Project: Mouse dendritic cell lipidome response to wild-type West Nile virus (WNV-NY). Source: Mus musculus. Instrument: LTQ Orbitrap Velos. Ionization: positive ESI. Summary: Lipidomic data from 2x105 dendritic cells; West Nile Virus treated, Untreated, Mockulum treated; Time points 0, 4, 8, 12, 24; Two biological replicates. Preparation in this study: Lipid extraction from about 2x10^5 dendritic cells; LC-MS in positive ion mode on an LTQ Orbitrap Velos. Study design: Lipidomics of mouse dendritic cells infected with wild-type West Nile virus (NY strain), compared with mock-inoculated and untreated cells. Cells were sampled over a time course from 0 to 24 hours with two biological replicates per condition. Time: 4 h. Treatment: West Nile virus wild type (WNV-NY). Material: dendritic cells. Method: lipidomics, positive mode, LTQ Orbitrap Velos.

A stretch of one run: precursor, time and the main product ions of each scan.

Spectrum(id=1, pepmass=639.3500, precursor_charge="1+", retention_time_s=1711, peak_list=[(147.118, 8), (148.122, 5), (331.134, 23), (337.027, 19), (338.030, 19), (339.032, 15), (377.096, 7), (387.197, 7), (393.091, 15), (394.094, 31), (395.096, 25), (433.158, 12), (470.126, 8), (471.128, 9), (526.189, 26), (527.192, 55), (582.252, 22), (583.255, 100)])

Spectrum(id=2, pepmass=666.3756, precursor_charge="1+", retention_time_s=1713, peak_list=[(271.208, 7), (279.117, 9), (335.180, 11), (433.158, 5), (453.127, 7), (509.191, 39), (565.254, 16), (621.317, 100)])

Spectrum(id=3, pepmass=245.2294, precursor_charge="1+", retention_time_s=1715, peak_list=[(95.099, 10), (107.088, 6), (119.149, 18), (121.039, 26), (123.109, 13), (132.999, 45), (135.104, 30), (137.155, 12), (147.094, 63), (149.104, 58), (151.146, 7), (161.111, 100), (163.076, 60), (175.089, 99), (177.085, 11), (189.115, 71), (203.131, 27), (217.182, 32)])

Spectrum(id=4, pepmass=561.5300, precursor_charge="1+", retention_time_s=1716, peak_list=[(245.250, 13), (246.281, 13), (280.255, 76), (281.230, 84), (282.258, 91), (311.253, 11), (315.393, 10), (363.330, 8), (451.193, 8), (503.503, 9), (505.302, 46), (505.949, 10), (526.637, 43), (527.639, 11), (543.540, 44), (544.584, 100), (550.381, 10), (553.040, 8)])

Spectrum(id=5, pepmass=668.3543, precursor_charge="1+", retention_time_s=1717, peak_list=[(331.134, 23), (369.187, 14), (377.096, 16), (387.198, 66), (433.159, 100), (583.265, 29), (623.324, 5), (639.328, 87), (668.355, 18)])

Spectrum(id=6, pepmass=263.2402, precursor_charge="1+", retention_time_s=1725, peak_list=[(81.094, 6), (95.073, 7), (109.111, 11), (123.115, 13), (135.152, 5), (137.149, 8), (138.127, 5), (149.172, 10), (150.123, 6), (151.128, 6), (163.141, 6), (164.209, 8), (165.147, 6), (166.134, 8), (176.224, 6), (245.226, 29), (246.209, 100), (263.238, 12)])

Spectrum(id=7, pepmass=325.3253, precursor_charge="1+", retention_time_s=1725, peak_list=[(95.123, 7), (109.062, 16), (123.158, 13), (137.088, 7), (151.113, 9), (163.173, 6), (165.174, 10), (179.161, 9), (191.237, 10), (193.241, 7), (205.224, 10), (219.210, 7), (253.192, 8), (269.333, 6), (280.189, 18), (289.361, 47), (293.297, 7), (307.276, 100)])

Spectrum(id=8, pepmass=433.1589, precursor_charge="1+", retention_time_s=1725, peak_list=[(98.985, 2), (117.011, 3), (147.022, 1), (147.118, 9), (154.124, 4), (163.017, 1), (171.151, 6), (189.166, 2), (205.133, 2), (215.145, 2), (223.054, 3), (224.128, 2), (245.000, 18), (279.118, 3), (321.032, 9), (377.096, 16), (416.357, 1), (433.159, 100)])

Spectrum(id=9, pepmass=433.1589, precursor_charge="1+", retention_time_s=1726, peak_list=[(171.165, 5), (215.175, 6), (223.082, 6), (244.986, 7), (279.113, 20), (321.020, 26), (335.128, 17), (377.119, 100), (398.455, 5), (415.349, 10), (416.448, 18)])

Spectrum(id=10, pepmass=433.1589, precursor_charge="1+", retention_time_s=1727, peak_list=[(171.129, 5), (215.133, 7), (223.034, 6), (244.995, 7), (279.111, 15), (321.015, 25), (335.168, 18), (377.096, 100), (415.354, 8), (416.365, 18)])

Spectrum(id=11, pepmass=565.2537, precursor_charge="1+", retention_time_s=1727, peak_list=[(120.983, 4), (133.087, 9), (159.083, 8), (215.145, 22), (223.054, 24), (241.066, 6), (271.208, 28), (279.117, 28), (282.281, 5), (283.266, 24), (284.269, 13), (297.128, 47), (310.314, 7), (335.181, 17), (377.096, 17), (453.128, 25), (509.191, 42), (565.255, 100)])

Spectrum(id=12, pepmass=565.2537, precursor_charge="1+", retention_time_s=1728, peak_list=[(215.135, 4), (241.176, 4), (271.194, 11), (279.095, 7), (283.342, 5), (297.185, 9), (335.180, 16), (453.166, 6), (509.231, 100), (547.592, 5), (556.619, 19)])

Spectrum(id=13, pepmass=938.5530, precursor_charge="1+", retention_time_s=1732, peak_list=[(227.171, 23), (302.078, 52), (311.280, 24), (319.013, 28), (373.843, 27), (410.351, 23), (549.906, 52), (659.373, 100), (660.466, 52), (691.539, 38), (757.745, 28), (833.606, 28), (840.548, 32), (853.817, 31), (871.582, 34), (892.223, 29), (906.644, 24), (920.779, 74)])

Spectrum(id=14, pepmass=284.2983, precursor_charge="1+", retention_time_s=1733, peak_list=[(158.174, 12), (172.133, 27), (214.149, 5), (234.185, 6), (242.181, 4), (247.292, 10), (248.303, 25), (249.293, 53), (252.299, 14), (256.214, 10), (266.215, 50), (267.223, 100), (267.960, 5)])

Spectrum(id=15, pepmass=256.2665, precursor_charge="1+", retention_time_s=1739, peak_list=[(95.117, 8), (96.952, 7), (136.149, 15), (137.152, 5), (142.161, 8), (150.174, 8), (158.154, 11), (172.147, 10), (179.971, 8), (184.149, 7), (196.201, 15), (202.179, 23), (221.097, 10), (224.254, 29), (227.243, 25), (228.290, 18), (238.299, 100), (239.120, 16)])

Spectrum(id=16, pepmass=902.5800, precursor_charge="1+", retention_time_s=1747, peak_list=[(283.208, 10), (577.897, 12), (603.666, 100), (621.416, 10), (622.634, 26), (623.483, 41), (629.645, 14), (683.299, 13), (684.645, 15), (703.584, 13), (708.882, 14), (760.307, 15), (798.960, 11), (846.440, 19), (855.747, 11), (882.954, 20), (884.417, 10), (885.684, 34)])

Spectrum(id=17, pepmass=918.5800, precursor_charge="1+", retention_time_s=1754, peak_list=[(637.282, 86), (638.312, 97), (639.299, 100), (883.633, 5), (901.598, 17)])

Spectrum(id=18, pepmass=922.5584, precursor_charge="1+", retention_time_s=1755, peak_list=[(284.294, 25), (286.239, 51), (495.349, 14), (506.238, 28), (638.044, 20), (643.407, 100), (644.429, 23), (704.212, 16), (715.175, 18), (749.560, 16), (782.615, 17), (814.713, 14), (840.470, 19), (864.015, 21), (879.249, 32), (888.034, 20), (904.516, 30), (905.733, 52)])

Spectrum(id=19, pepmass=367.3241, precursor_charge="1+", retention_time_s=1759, peak_list=[(277.255, 13), (295.252, 100), (313.246, 9), (349.288, 15)])

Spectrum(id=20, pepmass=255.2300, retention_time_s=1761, peak_list=[(157.132, 7), (171.125, 9), (185.152, 7), (191.120, 6), (199.198, 5), (201.177, 6), (209.220, 12), (219.170, 22), (237.216, 100)])

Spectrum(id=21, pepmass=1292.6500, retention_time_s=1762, peak_list=[(631.135, 26), (684.557, 20), (685.453, 87), (686.133, 52), (687.198, 69), (694.228, 23), (974.707, 100), (1128.803, 75), (1179.770, 26), (1186.027, 39), (1224.851, 79), (1229.645, 80), (1243.776, 55), (1256.885, 37), (1283.580, 89)])

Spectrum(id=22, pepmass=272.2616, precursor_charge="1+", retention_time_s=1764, peak_list=[(95.891, 29), (101.052, 31), (144.174, 33), (146.086, 31), (158.157, 54), (159.159, 100), (194.117, 34), (255.229, 33), (264.105, 36)])

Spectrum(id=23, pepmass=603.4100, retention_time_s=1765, peak_list=[(95.086, 13), (118.969, 10), (118.979, 11), (135.117, 21), (137.106, 11), (311.297, 33), (453.963, 12), (505.390, 13), (543.614, 10), (603.405, 100)])

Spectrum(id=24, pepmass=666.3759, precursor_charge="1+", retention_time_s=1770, peak_list=[(271.209, 7), (279.117, 9), (335.181, 11), (433.158, 5), (453.128, 7), (509.191, 38), (565.254, 16), (621.317, 100)])

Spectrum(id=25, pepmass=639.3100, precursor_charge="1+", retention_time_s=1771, peak_list=[(331.134, 7), (387.197, 6), (393.091, 5), (394.095, 6), (395.096, 7), (433.159, 10), (526.190, 11), (527.192, 27), (582.252, 21), (583.255, 100), (639.319, 21)])

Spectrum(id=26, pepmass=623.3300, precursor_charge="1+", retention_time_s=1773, peak_list=[(147.119, 3), (148.122, 2), (189.166, 1), (239.049, 1), (245.000, 3), (295.112, 1), (296.117, 1), (321.033, 1), (377.096, 2), (378.099, 2), (379.100, 1), (433.159, 12), (434.162, 21), (435.165, 10), (623.324, 100)])

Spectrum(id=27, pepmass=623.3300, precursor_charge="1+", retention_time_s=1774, peak_list=[(271.197, 5), (272.185, 8), (273.213, 5), (280.187, 5), (335.265, 6), (336.168, 8), (337.170, 9), (378.122, 5), (417.174, 31), (433.174, 29), (434.145, 43), (435.167, 14), (509.269, 6), (510.332, 21), (511.225, 32), (565.593, 8), (566.312, 27), (567.273, 100)])

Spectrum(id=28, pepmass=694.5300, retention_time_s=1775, peak_list=[(175.051, 29), (233.128, 60), (270.822, 40), (291.123, 51), (299.691, 31), (328.791, 42), (349.235, 23), (357.815, 28), (386.731, 45), (415.860, 45), (473.866, 39), (502.975, 35), (523.542, 21), (531.877, 30), (561.039, 42), (676.833, 22), (677.617, 100), (685.823, 99)])

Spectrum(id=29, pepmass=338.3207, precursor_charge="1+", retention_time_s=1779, peak_list=[(95.052, 6), (111.074, 9), (142.063, 5), (193.185, 6), (198.247, 7), (226.234, 12), (240.302, 7), (241.189, 6), (254.320, 8), (264.191, 5), (281.239, 6), (282.258, 8), (285.325, 7), (294.161, 7), (302.280, 16), (303.353, 36), (320.295, 100), (329.282, 7)])

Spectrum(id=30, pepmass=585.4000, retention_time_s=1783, peak_list=[(219.176, 82), (220.180, 100), (221.183, 38)])

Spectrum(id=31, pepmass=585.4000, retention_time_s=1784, peak_list=[(219.160, 83), (220.151, 100), (221.132, 41), (512.366, 4), (568.440, 9)])

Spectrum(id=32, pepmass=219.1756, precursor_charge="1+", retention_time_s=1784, peak_list=[(93.069, 6), (107.126, 25), (109.114, 18), (121.136, 6), (123.136, 25), (135.139, 50), (140.894, 12), (149.161, 46), (177.210, 18), (191.151, 9), (203.164, 100)])

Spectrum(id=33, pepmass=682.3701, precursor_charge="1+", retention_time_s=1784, peak_list=[(206.059, 5), (312.175, 8), (371.201, 5), (430.238, 5), (458.189, 7), (525.183, 14), (581.249, 100), (637.312, 66)])

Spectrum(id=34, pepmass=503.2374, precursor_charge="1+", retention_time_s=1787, peak_list=[(377.083, 99), (433.087, 100), (447.146, 30)])

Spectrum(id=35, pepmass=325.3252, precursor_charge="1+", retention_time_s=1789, peak_list=[(95.114, 7), (123.122, 19), (125.073, 9), (137.116, 11), (151.130, 17), (165.183, 14), (179.199, 16), (183.121, 7), (217.212, 30), (219.277, 8), (235.203, 50), (253.282, 45), (279.295, 13), (280.323, 30), (289.240, 63), (293.289, 9), (307.255, 100), (308.248, 7)])

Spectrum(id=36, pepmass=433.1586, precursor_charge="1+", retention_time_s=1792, peak_list=[(98.985, 7), (117.011, 13), (147.022, 5), (147.119, 11), (154.124, 5), (161.134, 1), (165.033, 2), (171.151, 7), (189.166, 2), (215.145, 2), (223.054, 3), (245.000, 31), (279.117, 2), (321.032, 19), (347.084, 2), (377.096, 31), (416.357, 1), (433.159, 100)])

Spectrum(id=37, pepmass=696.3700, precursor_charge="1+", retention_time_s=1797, peak_list=[(309.306, 15), (311.352, 46), (366.372, 12), (387.413, 13), (504.422, 15), (522.664, 23), (562.464, 22), (637.404, 27), (638.525, 19), (640.380, 23), (651.632, 14), (661.447, 13), (676.014, 16), (678.497, 71), (679.453, 100), (684.879, 46), (686.535, 15), (688.192, 14)])

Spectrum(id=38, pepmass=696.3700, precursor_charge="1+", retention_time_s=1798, peak_list=[(280.270, 17), (309.382, 19), (311.338, 64), (312.245, 21), (433.901, 21), (466.535, 23), (506.236, 19), (584.430, 28), (627.481, 31), (636.375, 20), (637.524, 29), (640.398, 40), (660.514, 22), (661.492, 27), (678.503, 65), (679.443, 100), (684.803, 76), (687.697, 36)])

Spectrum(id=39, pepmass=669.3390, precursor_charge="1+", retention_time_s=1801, peak_list=[(181.028, 6), (313.123, 6), (321.033, 4), (331.134, 53), (369.187, 39), (377.096, 33), (387.198, 64), (433.159, 100), (527.202, 7), (583.265, 27), (613.276, 5), (621.318, 6), (639.329, 27), (669.339, 6)])

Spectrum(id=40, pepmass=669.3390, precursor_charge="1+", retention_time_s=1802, peak_list=[(433.170, 11), (583.279, 13), (613.311, 23), (639.352, 100)])

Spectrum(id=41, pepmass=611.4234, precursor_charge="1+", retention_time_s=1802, peak_list=[(285.012, 5), (356.075, 5), (443.182, 34), (499.245, 100), (555.306, 5)])

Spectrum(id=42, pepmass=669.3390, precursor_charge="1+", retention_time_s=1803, peak_list=[(433.174, 10), (583.295, 12), (613.315, 22), (639.339, 100)])

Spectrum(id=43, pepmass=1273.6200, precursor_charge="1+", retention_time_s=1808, peak_list=[(525.268, 14), (581.333, 45), (637.281, 100)])

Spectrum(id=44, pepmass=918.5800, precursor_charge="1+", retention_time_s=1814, peak_list=[(637.327, 67), (638.329, 89), (639.329, 100)])

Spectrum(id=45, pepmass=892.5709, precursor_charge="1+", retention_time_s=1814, peak_list=[(256.266, 17), (283.266, 7), (284.270, 6), (393.090, 6), (525.189, 13), (581.249, 100), (637.312, 42)])

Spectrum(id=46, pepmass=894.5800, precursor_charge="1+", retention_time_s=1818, peak_list=[(582.347, 5), (637.352, 33), (638.342, 97), (639.328, 100)])

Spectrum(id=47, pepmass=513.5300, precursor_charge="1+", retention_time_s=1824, peak_list=[(256.241, 49), (257.238, 100), (258.234, 49)])

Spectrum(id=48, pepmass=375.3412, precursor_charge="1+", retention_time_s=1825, peak_list=[(263.042, 4), (319.055, 100), (319.683, 6), (359.353, 13), (375.336, 90)])

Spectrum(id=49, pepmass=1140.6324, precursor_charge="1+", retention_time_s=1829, peak_list=[(431.275, 17), (466.953, 19), (504.438, 12), (581.616, 12), (629.114, 11), (637.353, 48), (700.696, 12), (838.627, 12), (871.867, 13), (884.667, 33), (917.711, 29), (961.450, 15), (975.147, 35), (1040.543, 12), (1055.654, 16), (1085.088, 17), (1122.556, 16), (1123.573, 100)])

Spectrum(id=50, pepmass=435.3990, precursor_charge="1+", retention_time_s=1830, peak_list=[(154.145, 43), (171.162, 100), (417.409, 6), (418.382, 73)])

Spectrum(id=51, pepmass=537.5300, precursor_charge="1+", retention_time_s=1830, peak_list=[(95.086, 9), (149.046, 12), (256.266, 68), (281.296, 15), (282.056, 9), (282.282, 100), (282.727, 98), (291.732, 30), (299.063, 13), (299.309, 7), (300.064, 16), (310.314, 11), (331.328, 7), (349.429, 7), (366.072, 7), (424.229, 7), (428.897, 7), (519.100, 7)])

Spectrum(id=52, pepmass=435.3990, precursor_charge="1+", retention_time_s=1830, peak_list=[(154.106, 44), (171.150, 100), (417.458, 6), (418.374, 70)])

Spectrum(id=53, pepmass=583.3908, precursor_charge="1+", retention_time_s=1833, peak_list=[(219.177, 100), (394.094, 5), (527.192, 15)])

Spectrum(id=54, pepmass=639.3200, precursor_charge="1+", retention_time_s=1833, peak_list=[(331.134, 6), (387.197, 6), (394.095, 7), (395.095, 6), (433.158, 8), (526.189, 11), (527.192, 26), (582.251, 25), (583.255, 100), (639.318, 21)])

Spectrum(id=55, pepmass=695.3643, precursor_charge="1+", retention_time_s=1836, peak_list=[(244.881, 26), (355.202, 41), (421.438, 26), (433.846, 42), (438.235, 30), (448.346, 37), (503.491, 24), (526.371, 56), (532.749, 30), (554.547, 24), (622.218, 26), (635.450, 51), (637.266, 63), (639.408, 100), (677.443, 57), (682.068, 28), (684.216, 33), (686.687, 76)])

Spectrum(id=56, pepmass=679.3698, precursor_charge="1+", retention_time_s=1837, peak_list=[(461.360, 4), (621.410, 100), (623.363, 7), (661.514, 17), (662.436, 5)])

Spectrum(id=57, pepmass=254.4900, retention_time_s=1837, peak_list=[(90.941, 83), (110.956, 72), (132.881, 100), (138.837, 93), (167.801, 78), (180.934, 95), (221.812, 90)])

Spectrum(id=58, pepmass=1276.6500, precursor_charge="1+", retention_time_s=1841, peak_list=[(525.298, 28), (527.242, 19), (581.573, 29), (582.349, 41), (583.378, 9), (584.240, 8), (637.490, 52), (638.412, 85), (639.390, 100), (640.380, 23), (642.260, 5), (950.223, 11), (958.345, 42), (966.535, 8), (1259.891, 5)])

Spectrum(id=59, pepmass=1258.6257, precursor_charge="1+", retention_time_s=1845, peak_list=[(509.337, 42), (621.379, 37), (622.374, 13), (659.345, 27), (762.918, 18), (910.583, 9), (939.948, 80), (1040.810, 44), (1099.140, 61), (1111.866, 36), (1184.741, 77), (1221.385, 11), (1240.672, 100), (1256.686, 12)])

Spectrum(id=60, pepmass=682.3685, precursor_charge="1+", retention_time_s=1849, peak_list=[(525.185, 16), (581.249, 100), (637.312, 46)])

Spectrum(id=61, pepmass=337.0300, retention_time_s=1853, peak_list=[(83.071, 71), (141.028, 57), (151.062, 16), (159.058, 36), (162.959, 100), (174.980, 43), (180.993, 14), (211.048, 5), (220.976, 17), (227.047, 35), (238.994, 47), (254.946, 23), (257.073, 9), (301.254, 6), (305.340, 5), (307.042, 21), (319.217, 47), (320.238, 5)])

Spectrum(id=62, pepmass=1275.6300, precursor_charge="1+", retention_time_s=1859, peak_list=[(525.165, 14), (526.104, 9), (581.279, 34), (582.277, 40), (583.384, 18), (637.329, 60), (638.342, 100), (639.344, 65)])

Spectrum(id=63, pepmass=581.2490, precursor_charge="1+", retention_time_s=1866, peak_list=[(147.119, 13), (239.050, 11), (295.113, 5), (337.027, 57), (338.031, 5), (393.091, 74), (394.095, 10), (469.123, 27), (470.126, 5), (525.186, 93), (526.190, 22), (581.250, 100)])

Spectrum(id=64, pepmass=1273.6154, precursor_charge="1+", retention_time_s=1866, peak_list=[(525.181, 16), (581.244, 44), (637.330, 100)])

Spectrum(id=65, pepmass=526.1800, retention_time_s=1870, peak_list=[(239.050, 29), (240.054, 4), (283.113, 4), (337.028, 7), (413.060, 5), (469.124, 100), (470.127, 34)])

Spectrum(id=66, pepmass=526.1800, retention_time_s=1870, peak_list=[(239.289, 5), (413.309, 6), (469.331, 100), (470.045, 37), (526.188, 5)])

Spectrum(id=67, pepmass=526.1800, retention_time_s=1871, peak_list=[(239.297, 5), (413.315, 6), (469.306, 100), (470.035, 35), (526.185, 5)])

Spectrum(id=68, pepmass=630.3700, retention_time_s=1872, peak_list=[(207.167, 22), (277.280, 23), (346.160, 21), (364.173, 27), (370.358, 19), (374.303, 29), (375.239, 25), (405.309, 27), (507.064, 39), (535.199, 67), (549.114, 21), (560.535, 28), (570.463, 53), (579.655, 19), (595.357, 79), (600.627, 25), (612.560, 41), (613.488, 100)])

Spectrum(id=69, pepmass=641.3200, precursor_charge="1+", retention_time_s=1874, peak_list=[(339.032, 5), (395.094, 9), (396.098, 15), (397.100, 5), (528.194, 20), (529.196, 26), (584.258, 33), (585.260, 100), (641.323, 16)])

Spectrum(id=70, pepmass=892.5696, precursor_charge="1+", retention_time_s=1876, peak_list=[(256.266, 15), (393.091, 6), (525.183, 19), (581.248, 100), (637.312, 32)])

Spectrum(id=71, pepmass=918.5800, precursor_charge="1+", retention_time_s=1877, peak_list=[(283.257, 21), (600.037, 19), (637.363, 100), (638.335, 21), (639.380, 27)])

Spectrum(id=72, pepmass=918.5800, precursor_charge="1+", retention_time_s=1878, peak_list=[(283.316, 21), (600.063, 16), (637.308, 100), (638.306, 19), (639.385, 25)])

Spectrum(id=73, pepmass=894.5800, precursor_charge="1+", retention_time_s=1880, peak_list=[(637.412, 26), (638.372, 83), (639.371, 100)])

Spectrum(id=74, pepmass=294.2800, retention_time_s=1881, peak_list=[(135.055, 10), (151.162, 14), (156.189, 12), (163.173, 12), (170.183, 16), (175.154, 11), (179.161, 14), (182.167, 32), (196.210, 24), (198.187, 10), (210.257, 15), (212.260, 10), (245.178, 20), (259.206, 48), (263.254, 14), (265.249, 100), (276.269, 14), (277.290, 86)])
